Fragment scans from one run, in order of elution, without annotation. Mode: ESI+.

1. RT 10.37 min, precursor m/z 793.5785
87.046 72
99.082 158
101.096 50
108.087 82
117.091 204
137.106 77
175.134 171
184.073 999
185.077 93
195.156 51
233.172 53
457.221 50
605.547 55
606.559 61

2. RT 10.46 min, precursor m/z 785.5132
87.045 23
184.073 999
185.076 67
603.529 42
785.514 621

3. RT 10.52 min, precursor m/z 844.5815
99.081 16
117.089 17
157.099 16
184.073 17
389.249 15
447.299 17
505.332 19
621.415 15
679.461 23
737.506 36
844.579 999

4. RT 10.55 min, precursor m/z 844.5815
117.091 19
175.134 11
184.074 14
186.126 21
215.144 19
389.250 11
447.296 19
505.326 19
563.380 18
621.426 9
655.555 10
737.520 10
844.579 999

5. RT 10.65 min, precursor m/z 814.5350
87.044 20
184.073 283
185.077 29
200.121 17
475.285 20
533.331 24
591.366 22
649.418 19
791.535 25
792.028 14
812.620 51
814.534 999

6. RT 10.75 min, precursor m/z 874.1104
115.074 16
117.091 23
389.246 19
563.389 15
621.422 18
679.462 25
737.501 23
795.545 15
872.592 89
874.101 999

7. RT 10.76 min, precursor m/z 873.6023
117.093 11
157.124 11
175.129 15
176.135 14
331.216 12
389.255 22
447.292 22
505.336 24
563.382 15
621.416 19
679.459 19
795.533 11
796.537 13
843.548 12
853.584 15
873.600 999

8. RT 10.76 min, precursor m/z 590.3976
587.548 157
588.550 82
590.398 999

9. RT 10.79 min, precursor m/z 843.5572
87.044 14
184.073 24
200.123 23
229.146 12
417.248 22
475.288 21
476.291 15
533.324 17
591.373 22
592.372 16
707.456 30
765.493 14
821.077 16
823.541 13
841.072 12
841.576 16
843.555 999

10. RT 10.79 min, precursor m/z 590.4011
447.307 37
587.544 83
588.557 37
590.399 999

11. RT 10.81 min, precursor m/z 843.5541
117.094 11
157.120 18
184.072 30
185.075 11
200.116 11
417.243 18
475.286 31
476.284 13
533.327 20
591.368 26
592.390 12
649.411 20
650.421 19
765.505 14
820.555 28
821.064 22
821.556 12
822.060 11
841.580 12
843.554 999

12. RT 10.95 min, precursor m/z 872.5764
87.047 19
157.121 19
200.122 16
258.161 14
319.209 10
417.241 29
475.289 28
533.326 29
591.368 27
592.377 23
649.410 25
707.462 23
708.468 17
765.490 17
823.543 12
849.577 12
850.074 17
870.083 11
872.576 999

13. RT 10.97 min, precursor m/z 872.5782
87.044 22
157.124 14
200.121 13
206.139 13
235.162 11
399.241 12
417.241 22
475.290 20
591.368 20
592.384 11
649.412 30
650.417 15
707.462 21
708.450 12
765.491 14
766.504 10
823.537 12
824.538 12
849.596 12
870.084 21
870.588 18
872.575 999

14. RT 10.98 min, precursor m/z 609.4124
249.068 26
389.247 33
447.289 39
563.375 38
607.529 45
609.413 999

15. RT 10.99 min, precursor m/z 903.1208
117.091 22
186.122 21
447.293 19
563.381 30
621.418 32
737.494 20
738.509 17
795.544 16
873.581 23
901.608 91
903.125 999

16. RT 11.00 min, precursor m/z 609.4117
175.132 23
447.293 26
607.525 38
609.412 999

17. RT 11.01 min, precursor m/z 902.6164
117.094 15
157.121 19
175.132 19
186.125 14
215.145 15
389.257 29
447.293 27
563.379 27
621.414 17
679.464 23
737.497 27
795.548 16
815.534 16
873.079 23
902.621 999

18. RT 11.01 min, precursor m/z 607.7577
438.289 999
467.301 687
605.413 736

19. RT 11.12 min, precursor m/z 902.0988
399.235 13
417.242 19
475.286 20
476.290 15
533.324 21
649.416 26
650.428 22
707.452 25
708.468 17
765.490 21
823.543 28
824.543 13
881.583 18
899.113 19
899.626 22
900.331 12
902.098 999

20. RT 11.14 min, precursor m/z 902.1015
87.044 15
99.082 21
115.076 13
157.122 12
417.251 18
475.290 18
533.336 20
591.379 25
592.377 13
631.409 10
649.411 41
707.459 32
708.459 22
765.493 29
766.498 12
823.540 19
824.556 11
878.591 14
899.125 12
899.620 24
902.097 999

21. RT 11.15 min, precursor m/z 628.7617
457.195 107
513.257 48
625.298 53
625.390 71
626.403 51
628.759 999

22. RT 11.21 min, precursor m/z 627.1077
371.240 100
380.248 93
389.256 101
447.297 206
563.366 83
623.025 107
624.034 999
624.378 278
625.024 160
625.388 143

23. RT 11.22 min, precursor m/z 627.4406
313.195 170
389.244 200
409.268 155
447.294 189
496.839 155
542.011 198
621.402 153
624.033 999
624.388 630
625.037 162
625.305 173
625.388 243

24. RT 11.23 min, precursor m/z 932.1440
117.095 26
175.132 26
621.412 29
679.452 34
737.485 22
930.618 225
932.144 999

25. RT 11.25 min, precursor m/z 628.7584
117.092 18
313.198 13
380.243 13
389.255 21
438.292 26
447.293 26
505.327 31
525.347 15
563.379 16
621.416 17
625.309 16
625.404 30
628.758 999

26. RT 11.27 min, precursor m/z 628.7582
351.221 26
380.756 18
389.240 21
438.793 20
447.293 19
563.378 28
621.415 28
625.387 21
628.759 999

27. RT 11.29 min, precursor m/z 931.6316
99.082 21
117.091 19
157.123 35
200.121 16
475.291 24
533.329 36
563.372 20
591.372 22
649.408 28
679.452 20
765.487 18
766.510 19
823.547 20
853.594 17
928.648 20
928.964 17
929.136 20
929.649 38
930.068 17
931.635 999

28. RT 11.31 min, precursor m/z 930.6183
200.122 27
206.139 13
235.165 15
417.249 19
475.294 27
591.366 27
592.366 16
621.409 13
649.414 25
707.456 13
765.499 25
823.542 17
843.537 19
881.570 23
907.614 14
928.135 28
928.639 25
930.616 999

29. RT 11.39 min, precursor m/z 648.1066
621.413 31
632.426 34
648.106 999

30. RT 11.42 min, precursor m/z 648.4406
447.295 48
467.304 21
648.439 999

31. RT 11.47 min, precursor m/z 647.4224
186.124 56
389.251 97
409.265 95
438.285 107
447.298 94
496.322 89
506.340 66
554.879 62
563.385 68
621.416 59
632.423 101
647.423 999

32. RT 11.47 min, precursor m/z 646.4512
351.221 851
380.248 597
409.272 591
447.290 674
505.331 585
563.380 999
621.407 502
632.084 491

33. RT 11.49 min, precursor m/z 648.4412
331.216 13
342.218 9
351.222 11
380.253 12
389.252 15
409.269 13
409.768 11
447.291 14
505.334 15
621.419 15
622.431 11
632.098 14
632.425 22
648.441 999

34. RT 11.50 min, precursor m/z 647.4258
117.091 32
371.240 32
380.264 34
389.249 41
409.269 39
409.768 30
429.283 34
438.288 32
447.299 51
467.810 37
496.836 30
505.340 42
533.320 36
621.423 73
632.084 33
632.423 54
645.560 33
647.423 999

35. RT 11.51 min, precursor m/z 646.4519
313.195 447
371.245 523
380.242 558
389.261 458
409.269 635
447.295 540
496.332 635
496.839 588
563.378 817
621.421 676
632.090 658
632.428 999

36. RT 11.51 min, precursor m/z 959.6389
87.045 22
157.120 50
417.248 30
475.286 31
533.328 30
591.374 35
649.417 21
766.502 22
795.532 22
957.663 28
959.636 999

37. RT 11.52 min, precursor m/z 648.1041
117.092 9
186.126 11
380.244 10
389.252 10
409.259 8
438.290 16
447.290 12
467.314 10
496.322 14
563.365 9
621.410 9
632.081 20
632.422 19
632.752 14
648.104 999

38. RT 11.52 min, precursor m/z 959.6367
99.080 19
200.126 23
417.246 18
475.286 29
533.338 26
649.421 32
707.457 38
939.609 16
959.636 999

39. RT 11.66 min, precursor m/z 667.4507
651.435 28
651.774 47
652.104 51
667.450 999

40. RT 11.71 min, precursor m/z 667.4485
380.252 11
380.752 12
409.267 11
417.244 13
438.289 12
447.289 20
467.305 12
481.310 13
533.325 16
649.415 12
651.444 35
651.775 31
652.103 33
667.451 999

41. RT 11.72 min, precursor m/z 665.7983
409.273 328
417.238 265
447.300 457
475.284 265
496.328 397
651.437 999
651.765 863
652.095 466
652.446 526
663.442 301

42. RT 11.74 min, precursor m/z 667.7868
175.134 10
186.126 12
409.271 10
409.768 13
417.246 10
438.294 13
447.297 12
452.285 13
467.818 15
475.286 11
510.559 11
651.435 34
651.766 27
652.108 29
665.533 9
665.950 13
666.192 11
667.786 999

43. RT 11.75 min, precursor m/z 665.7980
311.290 375
409.262 407
409.767 546
438.289 740
447.289 518
467.793 356
496.833 379
510.562 476
621.411 356
651.435 999
651.760 749
652.105 916

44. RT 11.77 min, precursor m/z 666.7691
136.055 30
380.249 48
389.255 40
409.264 29
438.288 27
438.789 24
452.288 31
481.312 31
481.807 33
505.330 36
525.354 25
533.334 25
554.378 27
621.423 40
651.434 58
651.779 70
652.105 44
666.770 999

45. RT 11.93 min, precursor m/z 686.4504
452.281 18
524.345 18
539.862 20
667.780 21
671.113 55
683.447 21
684.423 24
686.450 999

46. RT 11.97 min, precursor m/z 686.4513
394.242 17
423.264 33
559.512 30
670.785 45
671.116 77
671.449 39
683.376 28
683.439 24
686.451 999

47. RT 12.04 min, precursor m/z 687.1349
409.267 14
448.297 12
559.521 14
670.773 22
671.119 13
685.437 111
687.134 999

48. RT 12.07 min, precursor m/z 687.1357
175.134 10
409.771 13
438.283 17
505.328 11
621.422 12
670.775 12
671.451 12
671.793 12
684.447 10
685.439 93
687.135 999

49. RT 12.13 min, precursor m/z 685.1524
380.249 444
438.292 754
559.509 473
683.448 999

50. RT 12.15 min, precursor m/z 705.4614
686.795 79
687.137 92
690.126 69
690.794 70
691.145 46
705.465 999

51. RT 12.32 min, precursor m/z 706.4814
226.952 26
438.309 26
539.350 25
690.128 39
706.483 999

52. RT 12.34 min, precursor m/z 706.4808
705.466 216
705.796 178
705.959 23
706.006 20
706.148 786
706.321 32
706.483 999
706.817 519

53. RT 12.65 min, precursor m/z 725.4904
685.434 151
686.449 76
725.487 999

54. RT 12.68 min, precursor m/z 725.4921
685.442 150
725.491 999

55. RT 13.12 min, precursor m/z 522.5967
80.948 37
184.074 115
184.888 86
216.920 71
270.317 56
459.812 37
520.585 87
522.598 999

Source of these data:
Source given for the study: food metagenome
Instrument: maXis
Sample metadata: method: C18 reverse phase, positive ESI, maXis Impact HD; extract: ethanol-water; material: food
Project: GFOP - Food - Plate1-26;28
MassIVE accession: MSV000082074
